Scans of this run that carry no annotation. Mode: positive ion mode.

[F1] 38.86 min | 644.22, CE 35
mz,intensity
213.20,15
237.34,11
272.63,8
280.24,13
299.38,6
315.32,3
320.33,8
335.44,100
336.64,38
348.23,19
354.19,15
357.48,13
358.39,21
378.30,14
379.23,18
385.38,5
396.39,38
414.36,18
428.10,19
453.36,22
474.51,10
479.39,46
481.32,20
496.51,4
508.48,6
527.29,32
531.36,14
569.69,17
580.26,12
600.57,7
602.75,9
603.68,9
608.08,31
626.38,39
635.64,40

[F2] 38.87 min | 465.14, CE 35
mz,intensity
191.01,1
195.03,12
219.06,11
237.05,2
245.07,4
261.04,1
263.02,41
273.17,2
281.08,51
285.14,2
297.06,3
299.07,41
301.05,2
313.15,3
315.14,8
319.10,10
323.01,1
325.13,7
331.21,1
339.18,8
343.16,20
357.27,1
361.02,49
365.22,1
367.17,5
383.19,4
385.08,14
393.24,2
401.10,8
411.11,14
419.24,3
429.08,58
447.07,100

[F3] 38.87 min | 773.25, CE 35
mz,intensity
227.25,17
303.25,21
314.19,16
314.99,19
455.20,24
458.32,21
465.30,69
489.27,37
507.03,49
538.94,21
557.14,100
571.19,27
575.23,80
590.18,22
593.10,45
609.46,52
610.42,46
611.26,77
626.11,58
627.14,37
633.50,20
638.01,23
641.10,17
642.96,24
652.64,46
655.64,40
659.42,49
676.28,19
691.61,29
699.00,25
711.57,16
723.68,21
729.07,17
730.21,20
737.07,26
754.23,82

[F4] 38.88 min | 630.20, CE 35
mz,intensity
201.10,8
258.10,17
261.46,10
280.92,10
286.35,9
339.43,8
362.31,12
396.35,13
427.51,9
428.27,17
430.23,9
431.30,9
443.41,12
464.00,24
466.21,8
467.17,14
469.33,15
481.46,9
482.78,16
483.89,23
498.07,9
499.39,37
507.36,9
513.63,9
515.23,11
525.37,24
526.40,10
537.18,16
573.00,10
594.43,27
600.37,10
609.50,11
611.52,24
612.40,100
618.51,19
620.94,16

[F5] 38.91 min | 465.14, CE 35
mz,intensity
152.87,2
195.01,16
219.06,9
245.12,4
263.15,43
281.01,47
285.20,2
297.09,3
299.09,38
301.15,3
313.25,2
315.21,8
318.38,1
319.17,9
325.07,6
339.10,5
343.16,15
361.08,43
365.22,1
367.15,6
383.25,4
385.11,15
393.09,1
401.13,5
411.17,10
419.15,5
429.09,61
447.14,100

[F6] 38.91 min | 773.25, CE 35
mz,intensity
314.16,20
359.28,14
385.79,19
416.21,13
448.33,19
453.26,22
455.30,40
464.08,13
465.22,43
471.12,24
480.24,27
481.13,13
489.11,46
495.24,14
505.16,20
506.10,17
507.05,43
521.14,14
524.13,17
557.06,56
563.59,14
573.17,13
574.94,100
593.10,33
610.52,22
611.22,23
617.10,18
626.17,50
627.19,49
651.45,25
662.06,19
695.10,30
695.87,13
736.79,17
752.04,19
754.43,51

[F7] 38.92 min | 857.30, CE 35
mz,intensity
302.34,22
303.02,26
367.16,18
444.14,18
447.20,19
464.51,39
508.44,27
531.56,35
545.34,30
548.90,19
592.78,23
595.43,23
612.18,30
621.30,37
643.55,22
655.40,25
664.72,32
665.39,37
672.23,33
693.38,26
695.36,31
700.45,31
701.54,31
709.18,46
710.17,61
711.24,100
717.16,20
725.51,41
726.45,34
736.34,60
795.26,49
797.13,31
803.55,22
819.93,41
838.30,50
839.33,52

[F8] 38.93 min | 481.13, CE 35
mz,intensity
249.00,2
270.97,1
273.04,5
274.23,3
281.12,1
297.02,13
298.07,7
301.05,5
302.15,6
315.17,5
316.17,3
319.05,56
320.16,100
343.01,2
344.16,1
361.18,7
362.19,14
386.23,3
401.04,2
410.18,2
415.87,1
417.24,2
418.08,1
422.33,2
428.18,9
435.06,2
436.59,3
437.35,12
438.24,3
440.91,3
445.34,7
446.09,7
463.17,16
464.19,45
473.00,3
475.79,1

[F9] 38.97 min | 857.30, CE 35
mz,intensity
315.24,14
319.38,7
344.82,9
411.15,8
419.33,7
454.58,13
469.43,12
513.45,15
542.62,10
548.18,9
551.97,7
567.07,7
597.27,12
605.44,7
608.43,17
612.30,10
645.56,10
685.16,8
709.66,8
710.34,81
711.31,100
725.60,15
742.38,10
743.41,11
750.35,9
756.56,19
761.96,33
796.32,10
803.76,29
811.39,58
813.83,18
827.57,24
832.86,9
838.44,26
839.42,8
840.37,9

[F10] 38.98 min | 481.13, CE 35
mz,intensity
152.96,2
153.91,1
194.92,1
250.03,2
273.09,3
274.21,3
295.24,1
297.07,6
298.06,3
300.98,6
301.99,12
315.11,4
316.18,3
319.03,58
320.14,100
343.03,1
344.13,1
360.96,6
362.13,10
385.03,2
386.06,3
390.96,2
400.07,1
415.38,1
416.12,2
427.43,2
428.22,3
435.97,2
437.18,2
438.33,2
440.75,2
445.07,3
446.16,6
463.21,14
464.14,39
473.18,2

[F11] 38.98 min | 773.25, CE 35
mz,intensity
314.26,44
388.40,36
416.19,42
423.33,27
465.25,40
466.08,66
470.50,31
486.53,28
489.21,100
525.25,30
576.29,97
593.61,58
595.31,28
608.88,31
610.36,64
611.58,73
612.44,37
623.21,37
641.31,31
651.80,40
660.69,29
667.10,54
668.32,32
669.27,42
683.38,30
685.32,52
699.45,33
703.49,28
726.91,49
738.30,94
740.97,34
744.01,78
747.69,70
755.18,53
756.28,98
761.36,82

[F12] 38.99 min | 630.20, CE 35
mz,intensity
222.15,13
258.29,15
302.28,16
319.22,12
363.27,16
428.13,19
438.11,14
443.76,27
448.75,32
458.32,14
462.11,12
465.99,14
468.29,41
478.47,18
483.89,23
493.45,21
499.12,15
506.26,14
511.48,13
513.80,15
525.28,17
540.56,16
548.38,18
560.91,22
575.23,22
581.59,13
582.54,14
583.27,18
585.57,100
586.43,27
595.04,26
597.36,25
599.32,13
612.03,58
613.26,16
616.78,21

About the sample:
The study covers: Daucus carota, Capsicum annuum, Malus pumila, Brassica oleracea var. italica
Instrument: LTQ-FT (Thermo Fisher Scientific)
Sample: isolate: KDRI2022_SE62_KP010; tissue: peeled fruit; organism: Citrus unshiu
Title: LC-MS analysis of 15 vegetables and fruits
